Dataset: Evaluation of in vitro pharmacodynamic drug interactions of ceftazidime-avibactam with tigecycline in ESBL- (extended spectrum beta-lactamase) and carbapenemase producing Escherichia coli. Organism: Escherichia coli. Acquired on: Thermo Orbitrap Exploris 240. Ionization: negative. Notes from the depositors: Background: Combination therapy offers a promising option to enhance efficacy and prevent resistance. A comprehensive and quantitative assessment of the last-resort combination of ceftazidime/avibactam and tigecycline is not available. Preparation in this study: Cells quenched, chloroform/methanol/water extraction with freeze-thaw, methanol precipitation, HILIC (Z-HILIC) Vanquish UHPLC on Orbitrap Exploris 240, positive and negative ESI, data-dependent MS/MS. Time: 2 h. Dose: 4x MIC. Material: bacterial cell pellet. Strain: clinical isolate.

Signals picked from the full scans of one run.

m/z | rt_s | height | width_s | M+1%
472.4455 | 41 | 2.3e5 | 3 | -
459.4062 | 41 | 2.3e5 | 3 | -
513.4529 | 41 | 2.3e5 | 5 | -
315.0759 | 41 | 2.2e5 | 4 | -
591.5723 | 41 | 2.2e5 | 2 | -
527.5048 | 41 | 2.1e5 | 2 | -
384.3490 | 41 | 2.1e5 | 3 | -
469.4266 | 41 | 2.0e5 | 3 | -
485.4581 | 41 | 2.0e5 | 5 | -
487.4372 | 41 | 2.0e5 | 4 | -
527.4320 | 41 | 1.9e5 | 2 | -
547.5463 | 41 | 1.7e5 | 2 | -
597.5828 | 41 | 1.6e5 | 2 | -
583.4944 | 41 | 1.5e5 | 2 | -
599.5284 | 41 | 1.5e5 | 4 | -
603.6083 | 41 | 1.3e5 | 2 | -
465.4680 | 42 | 2.0e6 | 4 | 41
507.5148 | 42 | 1.4e6 | 4 | 38
351.3273 | 42 | 1.3e6 | 5 | 31
577.5932 | 42 | 1.2e6 | 4 | 43
396.2186 | 42 | 9.5e5 | 4 | -
575.5772 | 42 | 9.3e5 | 4 | 35
549.5616 | 42 | 9.3e5 | 4 | 52
428.3752 | 42 | 8.1e5 | 4 | -
465.4317 | 42 | 7.4e5 | 6 | 27
619.6399 | 42 | 7.4e5 | 4 | 47
507.4783 | 42 | 5.5e5 | 4 | -
443.2479 | 42 | 5.5e5 | 4 | -
421.4056 | 42 | 5.2e5 | 4 | 43
386.3284 | 42 | 4.5e5 | 6 | -
412.3802 | 42 | 4.2e5 | 4 | -
555.5360 | 42 | 4.0e5 | 3 | -
443.3748 | 42 | 4.0e5 | 4 | -
429.3954 | 42 | 3.8e5 | 4 | -
501.4169 | 42 | 3.5e5 | 6 | -
483.4057 | 42 | 3.5e5 | 3 | -
296.2596 | 42 | 3.4e5 | 4 | -
399.3487 | 42 | 3.4e5 | 4 | -
429.3591 | 42 | 3.3e5 | 4 | -
633.6553 | 42 | 3.2e5 | 4 | -
457.3538 | 42 | 2.8e5 | 4 | -
659.6711 | 42 | 2.8e5 | 3 | -
521.5306 | 42 | 2.8e5 | 3 | -
848.5339 | 42 | 2.8e5 | 3 | -
313.2861 | 42 | 2.7e5 | 5 | -
426.3597 | 42 | 2.7e5 | 4 | -
427.3436 | 42 | 2.7e5 | 4 | -
505.4991 | 42 | 2.7e5 | 4 | -
455.3746 | 42 | 2.7e5 | 4 | -
471.4058 | 42 | 2.5e5 | 4 | -
399.3121 | 42 | 2.5e5 | 6 | -
457.3904 | 42 | 2.3e5 | 7 | -
425.3642 | 42 | 2.3e5 | 4 | -
481.4266 | 42 | 2.3e5 | 6 | -
385.3694 | 42 | 2.2e5 | 4 | -
369.3494 | 42 | 2.0e5 | 3 | -
521.4940 | 42 | 1.9e5 | 4 | -
539.4678 | 42 | 1.8e5 | 2 | -
563.5408 | 42 | 1.7e5 | 2 | -
397.2966 | 42 | 1.7e5 | 3 | -
439.3436 | 42 | 1.7e5 | 2 | -
463.4164 | 42 | 1.6e5 | 2 | -
485.3849 | 42 | 1.5e5 | 2 | -
467.3746 | 42 | 1.4e5 | 3 | -
167.0380 | 42 | 1.2e5 | 3 | -
419.2304 | 43 | 2.1e6 | 6 | 19
353.3430 | 43 | 1.4e6 | 6 | 25
406.2354 | 43 | 1.1e6 | 5 | 26
417.3228 | 43 | 1.1e6 | 4 | 23
395.3900 | 43 | 9.3e5 | 5 | 23
423.3851 | 43 | 9.1e5 | 6 | 31
403.2353 | 43 | 9.1e5 | 8 | 29
453.3955 | 43 | 8.5e5 | 7 | 32
379.3588 | 43 | 8.3e5 | 4 | -
372.3126 | 43 | 6.8e5 | 5 | -
401.3280 | 43 | 6.6e5 | 4 | -
437.2409 | 43 | 6.1e5 | 5 | -
714.5782 | 43 | 5.5e5 | 2 | -
415.3070 | 43 | 4.7e5 | 5 | -
359.3172 | 43 | 4.3e5 | 4 | -
357.3013 | 43 | 4.2e5 | 8 | -
242.1764 | 43 | 4.2e5 | 6 | -
700.5630 | 43 | 4.0e5 | 2 | -
661.6868 | 43 | 3.7e5 | 3 | -
401.3642 | 43 | 3.6e5 | 5 | -
395.2631 | 43 | 3.2e5 | 3 | -
437.4005 | 43 | 3.2e5 | 4 | -
343.3222 | 43 | 3.1e5 | 3 | -
387.3487 | 43 | 3.0e5 | 5 | -
219.1756 | 43 | 2.9e5 | 3 | -
413.2915 | 43 | 2.8e5 | 3 | -
417.3592 | 43 | 2.8e5 | 4 | -
459.3698 | 43 | 2.7e5 | 4 | -
662.6903 | 43 | 2.6e5 | 2 | -
387.3126 | 43 | 2.6e5 | 3 | -
385.3328 | 43 | 2.4e5 | 3 | -
328.2861 | 43 | 2.0e5 | 4 | -
543.5002 | 43 | 1.5e5 | 4 | -
408.2147 | 43 | 1.1e6 | 4 | -
349.2423 | 43 | 8.7e5 | 4 | -
